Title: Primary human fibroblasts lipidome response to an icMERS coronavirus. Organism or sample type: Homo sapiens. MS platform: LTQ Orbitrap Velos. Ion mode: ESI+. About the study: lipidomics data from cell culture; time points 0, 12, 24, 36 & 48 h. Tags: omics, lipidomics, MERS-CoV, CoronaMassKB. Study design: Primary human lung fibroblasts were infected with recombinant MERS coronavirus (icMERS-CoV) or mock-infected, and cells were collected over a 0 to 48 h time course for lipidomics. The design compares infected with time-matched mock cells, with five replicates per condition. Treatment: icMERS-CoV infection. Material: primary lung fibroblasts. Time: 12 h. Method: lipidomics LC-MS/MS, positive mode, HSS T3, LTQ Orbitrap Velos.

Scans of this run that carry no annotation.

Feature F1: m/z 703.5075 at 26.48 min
above 30% of base peak: [695.062 695.683]
5-30%: [568.992 673.409 651.171 355.772 221.134 385.429 685.678 377.843 400.003 273.819 686.483]
below 5%: [295.835 341.397 265.006 229.805 177.072 309.253]

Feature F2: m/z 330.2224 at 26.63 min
above 30% of base peak: [270.259 313.174 312.282 253.069]
5-30%: [251.984 130.116 269.155 208.066 202.146 272.303 254.014 304.108 235.129 195.188 295.233 266.281]
below 5%: [251.134 258.201 289.074 294.339 245.997 201.024]

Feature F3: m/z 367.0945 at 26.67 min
above 30% of base peak: [309.054 349.377]
5-30%: [340.124 307.189 295.338 109.114 311.297 137.169 123.060]
below 5%: [279.298 334.403 305.081]

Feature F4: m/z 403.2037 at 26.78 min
above 30% of base peak: [347.207 329.183 283.333 385.452]
5-30%: [361.375 345.207 275.199 348.142 367.333 277.325]
below 5%: [359.390 273.213 139.160]

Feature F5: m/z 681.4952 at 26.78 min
above 30% of base peak: [133.086 594.427 177.113]
5-30%: [510.375 102.067 221.139 182.923 199.126 454.125 291.871 657.445 324.349 481.454]

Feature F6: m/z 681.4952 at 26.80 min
above 30% of base peak: [673.235 594.548]
5-30%: [546.968 355.870 663.785 377.985 664.657]
below 5%: [596.264]

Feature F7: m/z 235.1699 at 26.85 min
above 30% of base peak: [118.034]
5-30%: [217.239 151.119 179.982 179.102 193.128 139.096 127.085 207.214 147.095 205.035]
below 5%: [109.084 199.181 131.087 177.057]

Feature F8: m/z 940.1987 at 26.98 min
above 30% of base peak: [566.309 584.279]
5-30%: [340.046 855.548 853.778 923.410 854.682 922.764 548.409]
below 5%: [575.653 538.322 780.863]

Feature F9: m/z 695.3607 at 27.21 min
above 30% of base peak: [594.668 677.666 686.389 597.624]
5-30%: [437.334 639.486 610.173 595.497 632.468 601.432 637.358 634.609 267.251 593.433 678.480 638.420 362.989 618.093 503.289 651.538 217.010 537.211]

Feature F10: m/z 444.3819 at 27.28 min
above 30% of base peak: [426.439 427.339 429.131 388.322 325.264]
5-30%: [359.116 384.227 399.444 318.284 385.444 196.881 226.216 409.468 421.469 234.210 363.365 387.196 341.122 381.364 219.168 408.205 400.311]

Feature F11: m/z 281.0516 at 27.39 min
above 30% of base peak: [281.052]
below 5%: [95.086 123.117 109.101 119.991 224.086 173.830 263.129 155.906 205.933]

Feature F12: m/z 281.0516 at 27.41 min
above 30% of base peak: [263.184]
5-30%: [245.206 207.128 123.020 264.198 224.966 221.098 235.211 246.192 97.108 179.139 239.131 137.017 210.140 223.214 183.195 222.086 95.114]
below 5%: [81.096]

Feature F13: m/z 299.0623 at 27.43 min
above 30% of base peak: [280.299 243.137 207.069 177.922 209.873]

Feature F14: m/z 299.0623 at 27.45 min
above 30% of base peak: [281.263 239.135 283.020]
5-30%: [257.289 245.120 253.207 199.079 254.062 215.013 243.218 139.056 240.996 269.322 149.155]
below 5%: [258.118 256.268 274.996]

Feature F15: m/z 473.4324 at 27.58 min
above 30% of base peak: [455.327 417.326 415.337]
5-30%: [456.420 362.390 430.375 361.398 410.472 353.416 428.462 357.320 437.508 427.395 429.437 413.250 441.311 457.305 465.849 320.386 207.251 435.254 128.920]

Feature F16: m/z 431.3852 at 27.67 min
above 30% of base peak: [245.184 244.195 229.240 228.212 415.428]
5-30%: [174.100 311.352 227.268 173.179 210.248 387.291 209.136 273.300 164.202 194.147 180.996 182.132 163.177 198.174 226.231 199.196 211.209]

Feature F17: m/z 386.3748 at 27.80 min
above 30% of base peak: [368.362 369.422 297.312 326.337]
5-30%: [323.331 218.142 345.286 283.087 377.861 232.289 330.316 354.409 287.265 358.270 219.102 214.228]
below 5%: [171.106 284.138 257.138 366.377 303.330 298.251]

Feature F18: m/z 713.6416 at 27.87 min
above 30% of base peak: [328.398 695.566]
5-30%: [655.745 713.640 637.852 385.347 310.049 653.559 677.180 518.698 573.464 654.443 696.706 626.872 668.877 386.362 628.423 636.640 537.529 657.308 650.308 485.395]

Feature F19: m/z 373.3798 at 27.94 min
above 30% of base peak: [284.268 371.273 343.277 352.671 283.266 363.763]
5-30%: [222.901 144.841 127.100 262.960 293.797 115.023 112.920 143.159]

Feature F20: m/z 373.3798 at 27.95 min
above 30% of base peak: [355.345 328.352 356.363 285.210]
5-30%: [261.252 284.318 163.094 327.299 331.364 345.266 317.269 357.182 315.302 273.260 316.178 289.146 295.268 303.273 313.241 318.300 237.214 271.203]

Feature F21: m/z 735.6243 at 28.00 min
above 30% of base peak: [184.055 717.683 677.357 661.294 408.207 718.651 552.087 675.524 362.399]
5-30%: [494.275 637.591 533.690 690.586 577.218 593.788 651.543 453.442 614.611 631.606 719.705 701.029 691.535]

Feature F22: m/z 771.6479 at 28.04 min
above 30% of base peak: [673.734 686.595 755.040 614.438 711.542 674.715 713.814 444.304 533.431 624.786 547.498 387.413 486.307 517.816]
5-30%: [256.277 737.704 373.372 735.626 642.517 670.571 753.713 328.924]

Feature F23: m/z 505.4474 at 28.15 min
above 30% of base peak: [393.325 281.175]
5-30%: [488.418 487.429]
below 5%: [351.419]

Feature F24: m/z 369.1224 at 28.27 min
above 30% of base peak: [149.045 281.052 299.062 340.358]
5-30%: [167.056 147.066 309.211 341.362 327.221]

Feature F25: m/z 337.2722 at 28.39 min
above 30% of base peak: [307.355]
5-30%: [301.344 151.161 320.385 111.133 123.163]

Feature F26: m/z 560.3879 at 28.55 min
above 30% of base peak: [542.677 543.505 541.870 515.372 551.833 500.378]
5-30%: [497.299 404.323 525.449 473.360 429.429 501.377 376.384 498.662 456.516 477.204 374.355 165.035 328.115 396.276 415.299 524.548]

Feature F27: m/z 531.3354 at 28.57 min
above 30% of base peak: [475.316 513.511 471.434]
5-30%: [472.362 514.471 473.433 343.355 486.471 446.432 277.189 409.381 449.352 237.162 506.019 414.348 325.358 495.491 359.672 443.438 419.493 501.098 331.384]

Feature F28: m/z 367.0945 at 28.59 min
above 30% of base peak: [308.984 349.300]
5-30%: [340.098 296.299 282.296 240.252 310.381 268.254 254.229 212.209 331.397 339.255 226.247 307.264 123.108 297.306 193.244 151.170 283.308 311.327 269.191 181.076]

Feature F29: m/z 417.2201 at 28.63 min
above 30% of base peak: [361.195]
5-30%: [399.389 375.268 363.195 381.256 319.211 297.337 400.334]
below 5%: [357.298 305.199]

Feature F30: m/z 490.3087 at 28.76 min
above 30% of base peak: [472.465 481.691 473.443 447.506 448.460]
5-30%: [405.397 445.517 427.321 432.651 348.247 482.500 430.510 449.248 352.405 327.117 278.251 464.230 301.346 311.330 205.146 324.326 431.311]

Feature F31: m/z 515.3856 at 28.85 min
above 30% of base peak: [497.529 498.485 457.312 430.137]
5-30%: [455.322 329.222 456.418 489.113 503.012 471.361 459.419 295.150 315.210 431.268 405.189 415.350 389.299 377.370 372.286 488.195 244.964 211.204]

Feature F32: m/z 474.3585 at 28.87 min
above 30% of base peak: [195.138 196.142]
5-30%: [419.227 363.164 418.223]
below 5%: [139.076 151.149 109.101]

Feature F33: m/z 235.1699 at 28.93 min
above 30% of base peak: [118.103 217.198]
5-30%: [190.969 179.138 177.051 189.122 175.187]
below 5%: [121.042]

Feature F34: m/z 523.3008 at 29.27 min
above 30% of base peak: [401.247 325.222]
5-30%: [116.986 193.123 221.060 309.165]
below 5%: [505.528]

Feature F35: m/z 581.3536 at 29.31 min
above 30% of base peak: [563.609 564.807 562.889 523.436 546.018]
5-30%: [509.403 521.412 339.211 525.400 572.614 497.345 306.181 505.597 227.160 528.542 495.517 553.635 351.313 492.373 393.397 522.382 496.172]

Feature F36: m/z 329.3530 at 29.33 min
above 30% of base peak: [253.059 311.321 273.146 250.976 301.343]
5-30%: [312.315 209.101 255.177 244.930 174.994 184.911 297.240 217.038 269.119 156.151 285.259 197.066 252.062 268.266 294.225 205.110 187.105]

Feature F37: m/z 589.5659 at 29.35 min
above 30% of base peak: [306.284 571.643]
5-30%: [502.615 529.531 572.578 573.585 526.368 504.296 532.380]
below 5%: [485.468 545.250]

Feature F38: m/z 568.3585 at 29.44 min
above 30% of base peak: [523.362]
5-30%: [551.476 284.297 285.253 550.242 505.501]
below 5%: [483.362]

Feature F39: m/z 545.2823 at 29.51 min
above 30% of base peak: [545.283 487.281 104.107]
5-30%: [291.234 90.972 407.191 157.115 205.119 262.886 105.925 126.894 167.982 136.962]

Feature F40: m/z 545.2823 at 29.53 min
above 30% of base peak: [529.465 528.472]
5-30%: [487.338 488.282 461.169 403.351 501.443 502.211 486.352 538.380 503.421 453.352 527.444 410.438 442.992 283.238 383.338 432.384 483.667 470.427 417.045]
below 5%: [420.234]

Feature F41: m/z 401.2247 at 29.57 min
above 30% of base peak: [401.225 312.298]
5-30%: [345.162 311.295 346.165 313.301]
below 5%: [283.264 289.099]

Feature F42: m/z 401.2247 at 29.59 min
above 30% of base peak: [311.283 312.300]
5-30%: [345.101 346.141 313.274 283.306 384.391 385.346]
below 5%: [383.293]

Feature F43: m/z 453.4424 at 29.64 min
above 30% of base peak: [435.463 436.503]
5-30%: [327.295 393.292 397.398 408.494 444.917 342.754 395.135 371.252]
below 5%: [423.420 417.464 125.040 295.100 337.407]

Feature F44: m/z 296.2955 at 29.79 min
above 30% of base peak: [278.315 226.189 156.126 279.292 97.042 170.124 254.238 111.151 184.229 125.094]
5-30%: [183.204 239.064 212.187 95.046 238.292 141.091 208.127 237.037 250.229 81.065 128.940 126.009]

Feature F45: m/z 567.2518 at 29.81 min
above 30% of base peak: [550.357 549.474]
5-30%: [322.114 211.164 548.565 312.313 311.388 507.344]

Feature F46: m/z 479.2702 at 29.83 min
above 30% of base peak: [461.461 462.497]
5-30%: [419.314 359.440 421.431 433.514 285.303 423.347 239.235 391.437 425.519 443.435 405.432 360.988 412.776 193.081 463.400 393.397 416.481 361.677 435.104 420.164]

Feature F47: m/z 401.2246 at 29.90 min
above 30% of base peak: [311.295 401.225]
5-30%: [312.298 345.162]

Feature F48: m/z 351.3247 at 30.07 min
above 30% of base peak: [333.232]
5-30%: [211.187 315.224 319.341 179.142 139.055 292.196 267.291 137.065 293.293 334.407 309.335 85.109 121.017 305.288 193.211 224.098 151.044 125.069 205.242 133.145 147.039]

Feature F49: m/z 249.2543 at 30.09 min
above 30% of base peak: [132.085]
5-30%: [176.087 118.086 160.102 133.041]
below 5%: [231.224 122.972]

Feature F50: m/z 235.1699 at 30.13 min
above 30% of base peak: [118.121 217.212]
5-30%: [207.178 178.988 193.054 175.035 137.160 132.048 123.150 218.076 150.937]
below 5%: [109.084]

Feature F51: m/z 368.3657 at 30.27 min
above 30% of base peak: [340.358 295.300 106.086]
5-30%: [284.294 308.332 327.080 350.343 216.978 331.821 255.136 164.923 163.146]

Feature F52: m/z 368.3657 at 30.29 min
above 30% of base peak: [310.145 95.081 184.217 283.259 309.084 284.329 280.254 313.220 234.252 210.842 294.345 194.189 299.698 123.030 145.060 290.289 165.171 305.315]
5-30%: [224.191 324.836 192.181 235.733]

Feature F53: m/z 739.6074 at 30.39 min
above 30% of base peak: [665.674 721.720 663.476 651.775]
5-30%: [679.570 381.354 703.712 722.581 695.729 719.165 641.722 455.344 554.411 594.473 723.305 615.408 260.284 465.483 647.866 627.546 607.760 406.431]

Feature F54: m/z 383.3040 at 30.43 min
above 30% of base peak: [365.294 323.289]
5-30%: [327.252 347.301 366.238 243.204 267.279 239.223 169.092 109.116 189.067 257.132 127.114 337.350 177.190 313.267 324.274 299.214 223.106 353.363 374.774 314.185]

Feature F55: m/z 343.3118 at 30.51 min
above 30% of base peak: [287.325 286.299 269.246 311.258]
5-30%: [96.119 240.280 97.060 95.132 267.322 268.262 81.113 83.117 251.313 123.112 109.053 173.191 112.125 249.242 137.061 98.079 151.175 293.351]

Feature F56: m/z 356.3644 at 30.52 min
above 30% of base peak: [338.344]
5-30%: [282.318 295.302 285.010 286.010 296.333 128.954 122.874 168.206 336.331 105.112 342.256 161.925]

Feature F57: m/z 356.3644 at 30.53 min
above 30% of base peak: [338.341 339.295]
5-30%: [310.257 314.351 296.280 267.979 312.178 324.375 297.349 311.333 340.178]
below 5%: [238.135]

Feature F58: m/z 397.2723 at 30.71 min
above 30% of base peak: [323.343 379.322]
5-30%: [341.411 380.428 337.139 351.337 193.222 165.212 123.140 352.703 363.391 281.207 271.025 309.223 209.131]
below 5%: [324.144 338.846]

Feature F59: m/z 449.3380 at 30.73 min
above 30% of base peak: [431.529]
5-30%: [389.369 393.316 432.455 404.332 413.409 349.344 430.455 376.434 337.327 433.322 309.247 126.976]
below 5%: [403.457 331.359 321.393]

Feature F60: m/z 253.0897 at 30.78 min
above 30% of base peak: [235.145 211.145 217.234]
5-30%: [59.055 207.135 195.104 199.134 197.145 236.092 137.183 193.092 225.241 155.162 123.009 174.958 194.195]
below 5%: [107.071 221.081 191.102 114.969 233.286 212.147]

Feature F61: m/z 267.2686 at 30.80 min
above 30% of base peak: [249.271 97.081]
5-30%: [137.146 231.147 151.105 111.110 208.197 125.027 81.111 165.135 123.078 95.076 207.051 221.263 169.106 193.182 83.061 185.185 251.149 153.155]
below 5%: [209.079 250.217]

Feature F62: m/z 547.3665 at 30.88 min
above 30% of base peak: [529.517 530.464 487.454]
5-30%: [488.426 489.499 428.489 517.182 490.100 491.452 425.299 434.777 538.549 443.307 283.340 339.295 301.228 369.193 427.294 415.336 502.438 231.191 446.019]

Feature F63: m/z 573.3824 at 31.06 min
above 30% of base peak: [555.366 556.491 515.197 488.491]
5-30%: [529.439 527.521 486.356 487.532 415.221 565.518 537.208 513.235 528.334 530.489 435.448 512.080 442.102 292.298 321.166 339.209 425.414 455.343]
